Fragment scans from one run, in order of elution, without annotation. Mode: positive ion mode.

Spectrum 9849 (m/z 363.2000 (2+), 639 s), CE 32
m/e & I \\
81.0702 & 3 \\
159.1176 & 8 \\
187.1139 & 4 \\
201.1267 & 6 \\
205.1211 & 4 \\
257.1531 & 6 \\
271.2079 & 4 \\
281.1895 & 6 \\
295.1701 & 3 \\
299.2002 & 41 \\
300.2050 & 7 \\
313.1797 & 5 \\
317.2114 & 31 \\
318.2151 & 5 \\
321.1324 & 3 \\
331.1147 & 15 \\
335.2222 & 5 \\
349.1222 & 15 \\
355.1598 & 6 \\
373.1678 & 42 \\
374.1786 & 6 \\
391.1788 & 100 \\
392.1821 & 14 \\
409.1895 & 11 \\

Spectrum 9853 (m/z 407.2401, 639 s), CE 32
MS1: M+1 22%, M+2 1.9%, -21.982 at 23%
m/e & I \\
371.1339 & 1 \\
375.2137 & 2 \\
389.1394 & 3 \\
407.2405 & 100 \\

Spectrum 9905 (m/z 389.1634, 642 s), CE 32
m/e & I \\
55.9343 & 4 \\
72.9375 & 5 \\
184.0040 & 5 \\
185.0096 & 6 \\
199.0194 & 3 \\
203.0197 & 3 \\
319.1105 & 5 \\
345.1158 & 4 \\
353.1330 & 11 \\
357.1857 & 3 \\
369.1116 & 3 \\
371.1460 & 100 \\
387.1268 & 4 \\

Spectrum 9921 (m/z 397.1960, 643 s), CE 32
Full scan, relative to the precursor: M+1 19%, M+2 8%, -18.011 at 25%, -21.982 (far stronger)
m/e & I \\
81.0696 & 1 \\
281.1120 & 1 \\
357.2033 & 1 \\
361.1344 & 1 \\
365.1664 & 1 \\
377.1765 & 2 \\
379.1883 & 6 \\
395.1840 & 1 \\
397.1965 & 100 \\

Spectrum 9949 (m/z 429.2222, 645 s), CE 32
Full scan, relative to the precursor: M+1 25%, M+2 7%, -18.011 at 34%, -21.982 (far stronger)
m/e & I \\
357.2021 & 3 \\
375.2141 & 3 \\
379.1872 & 17 \\
397.1967 & 85 \\
429.2228 & 100 \\

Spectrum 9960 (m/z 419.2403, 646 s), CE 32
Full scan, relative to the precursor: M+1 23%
m/e & I \\
72.9374 & 1 \\
318.0970 & 1 \\
344.1110 & 1 \\
349.1270 & 1 \\
369.1372 & 3 \\
387.1452 & 4 \\
388.1379 & 2 \\
401.2472 & 6 \\
419.2450 & 100 \\

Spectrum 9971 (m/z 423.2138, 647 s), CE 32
m/e & I \\
223.0637 & 8 \\
241.0715 & 4 \\
248.0692 & 4 \\
249.0784 & 7 \\
267.0854 & 5 \\
303.1564 & 4 \\
315.1223 & 3 \\
319.1483 & 4 \\
329.1432 & 9 \\
337.1345 & 3 \\
347.1520 & 6 \\
351.1858 & 4 \\
355.1584 & 26 \\
369.2066 & 16 \\
373.1686 & 68 \\
387.1852 & 13 \\
391.1794 & 57 \\
405.1928 & 100 \\
409.1784 & 5 \\

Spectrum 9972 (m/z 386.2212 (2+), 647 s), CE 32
m/e & I \\
67.0542 & 8 \\
79.0547 & 6 \\
81.0699 & 14 \\
91.0545 & 6 \\
93.0697 & 8 \\
95.0852 & 11 \\
105.0700 & 9 \\
107.0859 & 10 \\
109.1013 & 8 \\
116.0708 & 28 \\
121.1012 & 6 \\
131.0864 & 10 \\
132.0115 & 100 \\
133.1019 & 7 \\
135.1175 & 7 \\
145.1026 & 7 \\
146.0280 & 8 \\
147.1190 & 6 \\
187.1494 & 11 \\
192.0326 & 31 \\
263.2004 & 7 \\
280.1703 & 21 \\
299.2014 & 17 \\
300.2022 & 7 \\
308.1692 & 22 \\
317.2112 & 11 \\
318.2163 & 9 \\
322.1852 & 23 \\
326.1783 & 84 \\
340.1944 & 42 \\
354.1790 & 22 \\
368.1900 & 90 \\
373.1702 & 17 \\
405.1949 & 80 \\
406.2009 & 13 \\
423.2115 & 11 \\

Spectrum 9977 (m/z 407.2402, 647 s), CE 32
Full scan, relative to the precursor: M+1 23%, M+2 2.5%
m/e & I \\
66.9646 & 1 \\
283.0671 & 2 \\
371.1319 & 3 \\
389.1394 & 8 \\
389.2338 & 3 \\
407.2409 & 100 \\

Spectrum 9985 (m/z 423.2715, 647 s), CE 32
m/e & I \\
69.0701 & 12 \\
81.0704 & 4 \\
175.0762 & 6 \\
183.1171 & 4 \\
187.0752 & 3 \\
211.1131 & 5 \\
225.1270 & 6 \\
227.1443 & 5 \\
229.1247 & 8 \\
239.1092 & 4 \\
243.1408 & 4 \\
249.0821 & 6 \\
253.1215 & 9 \\
255.1388 & 13 \\
267.0871 & 7 \\
271.1324 & 8 \\
273.1505 & 5 \\
305.1892 & 3 \\
323.2010 & 13 \\
325.2181 & 5 \\
327.1585 & 3 \\
329.1466 & 5 \\
341.2114 & 12 \\
351.1948 & 26 \\
355.1588 & 14 \\
369.2061 & 100 \\
370.2118 & 4 \\
373.1684 & 41 \\
377.1933 & 4 \\
387.2180 & 29 \\
391.1798 & 79 \\
391.2961 & 3 \\
392.1846 & 3 \\
405.1812 & 34 \\
409.1894 & 5 \\
423.2726 & 87 \\

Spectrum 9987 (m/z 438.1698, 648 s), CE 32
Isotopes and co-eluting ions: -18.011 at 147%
m/e & I \\
55.9349 & 11 \\
72.9374 & 6 \\
81.0702 & 5 \\
99.0818 & 3 \\
220.9901 & 5 \\
222.0360 & 6 \\
260.0509 & 4 \\
264.0438 & 5 \\
277.0541 & 13 \\
282.0606 & 12 \\
290.0599 & 5 \\
294.0630 & 4 \\
295.0636 & 9 \\
296.0714 & 6 \\
302.7668 & 4 \\
303.0677 & 8 \\
308.0697 & 4 \\
309.0806 & 5 \\
321.0764 & 5 \\
330.0920 & 7 \\
344.1064 & 16 \\
345.0804 & 6 \\
348.0989 & 6 \\
356.1652 & 4 \\
359.0945 & 7 \\
362.1180 & 4 \\
370.1357 & 12 \\
374.1735 & 5 \\
377.1057 & 20 \\
388.1353 & 100 \\
389.1461 & 5 \\
391.3024 & 7 \\
392.1826 & 23 \\
402.1602 & 7 \\
406.1476 & 28 \\
420.1649 & 24 \\

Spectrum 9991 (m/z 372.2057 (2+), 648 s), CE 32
m/e & I \\
81.0700 & 10 \\
91.0544 & 5 \\
93.0700 & 5 \\
95.0856 & 6 \\
105.0704 & 5 \\
107.0857 & 11 \\
117.0700 & 5 \\
129.0698 & 6 \\
131.0862 & 6 \\
143.0862 & 7 \\
145.1010 & 7 \\
147.0811 & 5 \\
157.1012 & 6 \\
171.1161 & 9 \\
183.1166 & 7 \\
185.1332 & 7 \\
187.1124 & 5 \\
201.1283 & 11 \\
249.0806 & 5 \\
257.1508 & 7 \\
267.0913 & 8 \\
271.2069 & 7 \\
275.1632 & 18 \\
281.1885 & 11 \\
299.2008 & 89 \\
300.2034 & 13 \\
317.2116 & 21 \\
329.1432 & 7 \\
336.1854 & 18 \\
336.6877 & 7 \\
345.1873 & 5 \\
354.1805 & 6 \\
355.1581 & 31 \\
374.1720 & 36 \\
391.1788 & 100 \\
392.1801 & 14 \\

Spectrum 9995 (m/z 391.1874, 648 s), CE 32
m/e & I \\
167.0374 & 3 \\
209.0486 & 4 \\
248.0716 & 5 \\
249.0797 & 39 \\
267.0906 & 34 \\
329.1419 & 12 \\
337.1460 & 3 \\
355.1577 & 30 \\
373.1684 & 100 \\

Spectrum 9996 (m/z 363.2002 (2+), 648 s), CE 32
m/e & I \\
81.0700 & 4 \\
107.0859 & 4 \\
131.0859 & 3 \\
145.1015 & 3 \\
147.0804 & 3 \\
171.1163 & 4 \\
201.1274 & 5 \\
257.1515 & 3 \\
275.1634 & 8 \\
281.1901 & 5 \\
299.2004 & 34 \\
300.2050 & 5 \\
317.2108 & 8 \\
336.1838 & 5 \\
355.1573 & 12 \\
373.1685 & 100 \\
374.1721 & 15 \\
391.1788 & 33 \\
392.1814 & 5 \\

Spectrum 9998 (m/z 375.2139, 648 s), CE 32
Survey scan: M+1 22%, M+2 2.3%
m/e & I \\
357.2039 & 2 \\
375.2142 & 100 \\

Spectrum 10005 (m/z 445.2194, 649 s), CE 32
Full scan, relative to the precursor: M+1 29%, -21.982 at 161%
m/e & I \\
427.2032 & 1 \\
445.2191 & 100 \\

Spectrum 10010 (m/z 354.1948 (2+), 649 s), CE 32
m/e & I \\
81.0698 & 5 \\
95.0856 & 3 \\
107.0861 & 4 \\
143.0857 & 4 \\
145.1011 & 3 \\
171.1156 & 5 \\
201.1275 & 5 \\
275.1647 & 6 \\
281.1933 & 5 \\
299.2008 & 30 \\
300.2042 & 13 \\
317.2097 & 7 \\
318.2140 & 12 \\
329.1408 & 5 \\
336.2194 & 3 \\
373.1686 & 100 \\
374.1718 & 16 \\
391.1794 & 19 \\
392.1841 & 3 \\

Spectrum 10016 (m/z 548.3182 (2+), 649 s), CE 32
m/e & I \\
81.0702 & 3 \\
201.1283 & 3 \\
249.0792 & 5 \\
267.0896 & 5 \\
271.2071 & 3 \\
281.1897 & 4 \\
299.2002 & 39 \\
300.2044 & 5 \\
317.2112 & 24 \\
335.2213 & 5 \\
355.1596 & 5 \\
373.1678 & 26 \\
391.1789 & 100 \\
392.1819 & 15 \\
548.3162 & 4 \\
743.4028 & 16 \\
744.3984 & 5 \\

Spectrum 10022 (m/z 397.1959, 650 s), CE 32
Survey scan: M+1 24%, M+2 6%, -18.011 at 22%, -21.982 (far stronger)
m/e & I \\
281.1108 & 1 \\
357.2048 & 2 \\
379.1873 & 11 \\
397.1966 & 100 \\

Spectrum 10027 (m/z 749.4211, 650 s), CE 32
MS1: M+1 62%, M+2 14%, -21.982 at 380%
m/e & I \\
379.1878 & 15 \\
397.1976 & 100 \\

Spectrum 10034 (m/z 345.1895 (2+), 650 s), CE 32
m/e & I \\
79.0544 & 4 \\
81.0700 & 5 \\
95.0863 & 4 \\
105.0699 & 4 \\
107.0859 & 8 \\
129.0700 & 4 \\
131.0859 & 5 \\
143.0855 & 6 \\
145.1014 & 5 \\
157.1003 & 5 \\
159.1172 & 5 \\
171.1172 & 6 \\
173.0978 & 3 \\
183.1182 & 5 \\
185.1326 & 4 \\
201.1283 & 7 \\
281.1895 & 6 \\
296.9537 & 3 \\
299.2003 & 36 \\
300.2047 & 6 \\
317.2130 & 3 \\
331.1202 & 6 \\
345.1878 & 6 \\
355.1582 & 22 \\
356.1600 & 4 \\
373.1686 & 100 \\
374.1708 & 15 \\
391.1790 & 17 \\
392.1786 & 3 \\

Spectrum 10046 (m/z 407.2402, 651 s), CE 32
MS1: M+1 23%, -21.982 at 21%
m/e & I \\
95.0856 & 1 \\
199.0203 & 1 \\
265.0506 & 2 \\
283.0645 & 5 \\
353.1234 & 1 \\
357.1878 & 1 \\
371.1294 & 12 \\
375.2032 & 1 \\
389.1398 & 22 \\
390.1395 & 1 \\
407.2411 & 100 \\

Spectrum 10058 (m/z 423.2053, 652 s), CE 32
m/e & I \\
249.0799 & 4 \\
267.0900 & 4 \\
275.0937 & 7 \\
293.1058 & 16 \\
315.1255 & 4 \\
333.1385 & 4 \\
351.2013 & 6 \\
355.1583 & 7 \\
369.2061 & 20 \\
373.1689 & 41 \\
387.2132 & 6 \\
391.1791 & 100 \\
405.1931 & 11 \\
409.1921 & 17 \\
423.2041 & 56 \\

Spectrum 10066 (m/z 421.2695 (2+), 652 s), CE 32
m/e & I \\
67.0542 & 14 \\
69.0445 & 8 \\
69.0695 & 8 \\
70.0654 & 29 \\
72.0805 & 10 \\
81.0698 & 18 \\
93.0696 & 12 \\
95.0856 & 19 \\
112.0867 & 15 \\
114.1027 & 64 \\
131.1287 & 9 \\
175.1177 & 9 \\
247.0610 & 7 \\
297.1850 & 8 \\
312.2174 & 8 \\
342.2277 & 7 \\
345.2392 & 18 \\
345.7424 & 7 \\
353.1458 & 22 \\
354.2484 & 93 \\
354.7498 & 35 \\
363.2522 & 55 \\
363.7540 & 20 \\
364.2239 & 10 \\
371.1521 & 74 \\
372.2599 & 11 \\
376.2438 & 100 \\
376.7452 & 49 \\
385.2554 & 74 \\
385.7477 & 27 \\
389.1537 & 59 \\
394.2537 & 49 \\
394.7565 & 19 \\
403.1739 & 96 \\
407.1555 & 17 \\
412.2704 & 8 \\

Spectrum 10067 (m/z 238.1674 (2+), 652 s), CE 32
m/e & I \\
55.0544 & 4 \\
70.0649 & 6 \\
87.0789 & 5 \\
114.1022 & 7 \\
119.0701 & 3 \\
145.0873 & 4 \\
175.1187 & 4 \\
180.1265 & 10 \\
194.1238 & 16 \\
194.6251 & 3 \\
199.1446 & 5 \\
207.1667 & 4 \\
208.0695 & 4 \\
215.1652 & 23 \\
215.6662 & 4 \\
224.0638 & 15 \\
229.1623 & 100 \\
229.6640 & 23 \\
238.1685 & 38 \\

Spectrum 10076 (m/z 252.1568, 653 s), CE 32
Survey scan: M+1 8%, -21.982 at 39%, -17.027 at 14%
m/e & I \\
84.9601 & 8 \\
196.1206 & 6 \\
237.9540 & 4 \\
252.1552 & 100 \\

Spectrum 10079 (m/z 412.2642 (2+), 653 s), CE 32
m/e & I \\
67.0544 & 12 \\
70.0653 & 24 \\
72.0808 & 7 \\
81.0701 & 14 \\
93.0701 & 10 \\
95.0856 & 21 \\
105.0703 & 6 \\
107.0852 & 6 \\
112.0872 & 12 \\
114.1029 & 49 \\
131.1290 & 8 \\
175.1187 & 8 \\
300.2046 & 6 \\
340.2491 & 6 \\
342.2315 & 7 \\
343.2213 & 6 \\
345.2426 & 14 \\
345.7421 & 6 \\
354.2482 & 86 \\
354.7501 & 36 \\
363.2526 & 47 \\
363.7542 & 17 \\
364.2258 & 8 \\
367.2357 & 7 \\
372.2601 & 10 \\
376.2437 & 100 \\
376.7456 & 40 \\
384.7322 & 21 \\
385.2472 & 86 \\
385.7489 & 30 \\
393.7381 & 25 \\
394.2511 & 51 \\
394.7546 & 21 \\
402.7452 & 18 \\
403.2605 & 21 \\
403.7524 & 10 \\

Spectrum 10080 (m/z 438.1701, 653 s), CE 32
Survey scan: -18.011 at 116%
m/e & I \\
55.9347 & 6 \\
72.9378 & 4 \\
81.0699 & 6 \\
107.0498 & 4 \\
112.8919 & 4 \\
213.0318 & 4 \\
277.0546 & 7 \\
344.1102 & 14 \\
362.1168 & 7 \\
364.1331 & 9 \\
370.1230 & 25 \\
377.1011 & 8 \\
388.1339 & 49 \\
392.1802 & 6 \\
402.1529 & 17 \\
406.1457 & 12 \\
420.1574 & 100 \\
420.2717 & 8 \\
421.1620 & 11 \\

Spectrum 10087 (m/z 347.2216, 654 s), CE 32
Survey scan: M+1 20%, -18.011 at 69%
m/e & I \\
81.0703 & 15 \\
85.0285 & 36 \\
93.0703 & 11 \\
95.0857 & 25 \\
105.0701 & 10 \\
119.0854 & 12 \\
129.0694 & 9 \\
131.0856 & 16 \\
133.1015 & 10 \\
143.0855 & 14 \\
145.1011 & 20 \\
149.0966 & 15 \\
155.0850 & 10 \\
157.1012 & 14 \\
159.1175 & 11 \\
169.1012 & 13 \\
171.1175 & 13 \\
173.0967 & 10 \\
183.1169 & 10 \\
185.1335 & 13 \\
187.1108 & 10 \\
195.1155 & 12 \\
213.1283 & 11 \\
217.1238 & 11 \\
225.1649 & 23 \\
243.1759 & 23 \\
251.1807 & 10 \\
255.1786 & 13 \\
261.1855 & 32 \\
269.1928 & 14 \\
279.1741 & 22 \\
287.1997 & 13 \\
297.1850 & 46 \\
311.2015 & 15 \\
315.1955 & 34 \\
329.2115 & 100 \\

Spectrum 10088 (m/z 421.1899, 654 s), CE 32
m/e & I \\
56.9651 & 1 \\
70.0650 & 2 \\
81.0698 & 2 \\
95.0848 & 1 \\
114.1030 & 3 \\
165.0232 & 1 \\
179.0386 & 2 \\
183.0335 & 1 \\
197.0490 & 2 \\
221.0477 & 3 \\
239.0580 & 1 \\
247.0635 & 2 \\
265.0735 & 2 \\
327.1277 & 2 \\
349.1805 & 1 \\
353.1443 & 7 \\
354.2506 & 5 \\
354.7474 & 1 \\
363.2539 & 2 \\
367.1914 & 2 \\
371.1516 & 21 \\
371.2579 & 1 \\
376.2441 & 5 \\
376.7475 & 1 \\
385.1760 & 3 \\
389.1544 & 9 \\
394.2540 & 1 \\
403.1768 & 33 \\
421.1862 & 100 \\

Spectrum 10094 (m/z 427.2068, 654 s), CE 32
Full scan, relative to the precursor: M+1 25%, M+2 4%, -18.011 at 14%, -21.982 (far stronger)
m/e & I \\
355.1875 & 2 \\
373.1999 & 2 \\
377.1706 & 11 \\
395.1812 & 42 \\
409.1890 & 4 \\
427.2066 & 100 \\

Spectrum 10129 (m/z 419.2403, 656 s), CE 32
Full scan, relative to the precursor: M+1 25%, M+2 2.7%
m/e & I \\
401.2312 & 3 \\
419.2403 & 100 \\

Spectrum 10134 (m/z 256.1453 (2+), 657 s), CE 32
m/e & I \\
60.0809 & 28 \\
67.0545 & 21 \\
79.0545 & 21 \\
81.0700 & 8 \\
85.0285 & 100 \\
88.0388 & 32 \\
91.0550 & 12 \\
93.0699 & 18 \\
95.0858 & 25 \\
105.0708 & 16 \\
107.0497 & 14 \\
107.0856 & 14 \\
109.1004 & 12 \\
117.0703 & 14 \\
131.0866 & 16 \\
133.0652 & 10 \\
135.1161 & 11 \\
144.1022 & 22 \\
145.1022 & 11 \\
147.5888 & 30 \\
153.5887 & 18 \\
154.5968 & 16 \\
160.5972 & 22 \\
161.0977 & 10 \\
162.1126 & 57 \\
167.6045 & 55 \\
168.1069 & 10 \\
174.6120 & 33 \\
195.6363 & 45 \\
196.1385 & 12 \\
196.9195 & 13 \\
241.9544 & 17 \\
282.1716 & 9 \\
296.1821 & 11 \\
302.7898 & 11 \\
424.2511 & 17 \\

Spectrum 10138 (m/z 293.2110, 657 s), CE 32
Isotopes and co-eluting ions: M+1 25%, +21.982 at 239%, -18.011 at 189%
m/e & I \\
67.0544 & 38 \\
81.0703 & 15 \\
91.0546 & 13 \\
93.0702 & 18 \\
95.0863 & 18 \\
105.0706 & 17 \\
107.0858 & 16 \\
109.1015 & 46 \\
117.0707 & 12 \\
119.0862 & 15 \\
121.1017 & 16 \\
131.0865 & 21 \\
133.1020 & 21 \\
135.1168 & 13 \\
145.1018 & 21 \\
147.1180 & 19 \\
149.0971 & 22 \\
159.1175 & 21 \\
161.1330 & 12 \\
163.1129 & 16 \\
173.1335 & 15 \\
177.0923 & 10 \\
177.1267 & 13 \\
183.1176 & 12 \\
187.1123 & 10 \\
191.1066 & 14 \\
209.1170 & 11 \\
215.1798 & 13 \\
220.8841 & 17 \\
229.1239 & 16 \\
229.1965 & 13 \\
239.1810 & 14 \\
257.1199 & 13 \\
257.1906 & 29 \\
275.1302 & 24 \\
275.2014 & 100 \\

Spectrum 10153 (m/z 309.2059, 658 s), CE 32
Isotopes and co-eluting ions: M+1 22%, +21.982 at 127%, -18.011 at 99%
m/e & I \\
67.0547 & 33 \\
81.0700 & 35 \\
91.0541 & 33 \\
93.0706 & 35 \\
95.0858 & 23 \\
105.0703 & 21 \\
107.0864 & 20 \\
109.1016 & 27 \\
111.0803 & 31 \\
119.0856 & 55 \\
121.1015 & 28 \\
129.0701 & 20 \\
131.0860 & 39 \\
133.1013 & 48 \\
135.1175 & 23 \\
143.0862 & 21 \\
145.1020 & 29 \\
147.0802 & 45 \\
147.1166 & 38 \\
149.0953 & 29 \\
157.1017 & 23 \\
161.0965 & 22 \\
165.0929 & 32 \\
171.1180 & 27 \\
201.1635 & 21 \\
208.8839 & 37 \\
217.1953 & 42 \\
221.1914 & 22 \\
227.1796 & 61 \\
245.1898 & 100 \\
255.1739 & 25 \\
262.8949 & 22 \\
263.2017 & 24 \\
273.1851 & 77 \\
277.0491 & 29 \\
291.1967 & 74 \\

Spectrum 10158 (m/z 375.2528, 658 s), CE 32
m/e & I \\
357.2033 & 100 \\

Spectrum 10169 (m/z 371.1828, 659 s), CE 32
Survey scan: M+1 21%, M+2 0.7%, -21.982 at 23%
m/e & I \\
353.1686 & 3 \\
371.1830 & 100 \\

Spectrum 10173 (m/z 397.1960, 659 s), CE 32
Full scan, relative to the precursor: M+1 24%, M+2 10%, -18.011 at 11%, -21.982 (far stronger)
m/e & I \\
281.1108 & 1 \\
357.2015 & 2 \\
365.1625 & 1 \\
379.1860 & 15 \\
383.1755 & 1 \\
397.1960 & 100 \\

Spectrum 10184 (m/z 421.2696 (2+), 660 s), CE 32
m/e & I \\
69.0447 & 3 \\
70.0650 & 1 \\
72.9371 & 1 \\
81.0698 & 3 \\
95.0851 & 1 \\
99.0805 & 1 \\
105.3058 & 1 \\
114.1030 & 6 \\
201.0355 & 2 \\
249.0564 & 3 \\
265.0692 & 2 \\
281.0473 & 1 \\
303.1001 & 1 \\
315.1928 & 1 \\
327.1078 & 1 \\
331.0938 & 5 \\
345.1129 & 2 \\
349.1068 & 3 \\
354.2481 & 2 \\
363.1254 & 1 \\
363.2436 & 1 \\
371.1347 & 11 \\
376.2395 & 2 \\
385.2459 & 2 \\
389.1409 & 19 \\
390.1474 & 1 \\
394.2521 & 3 \\
403.1551 & 4 \\
403.2591 & 14 \\
407.1602 & 1 \\
412.2674 & 2 \\
412.7463 & 2 \\
421.2658 & 100 \\
429.3258 & 1 \\
445.3134 & 1 \\
447.3335 & 2 \\

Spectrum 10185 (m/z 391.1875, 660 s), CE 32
m/e & I \\
125.0958 & 3 \\
149.0235 & 6 \\
167.0360 & 3 \\
199.0632 & 3 \\
248.0723 & 5 \\
249.0802 & 16 \\
267.0898 & 22 \\
315.1270 & 18 \\
333.1390 & 9 \\
355.1585 & 20 \\
373.1684 & 100 \\

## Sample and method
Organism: Homo sapiens
Mass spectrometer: Thermo Q Exactive HF-X Orbitrap
Run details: material: seminal plasma; birth outcome: Not-live birth; clinical group: low semen quality; seminal quality: LSQ
Title: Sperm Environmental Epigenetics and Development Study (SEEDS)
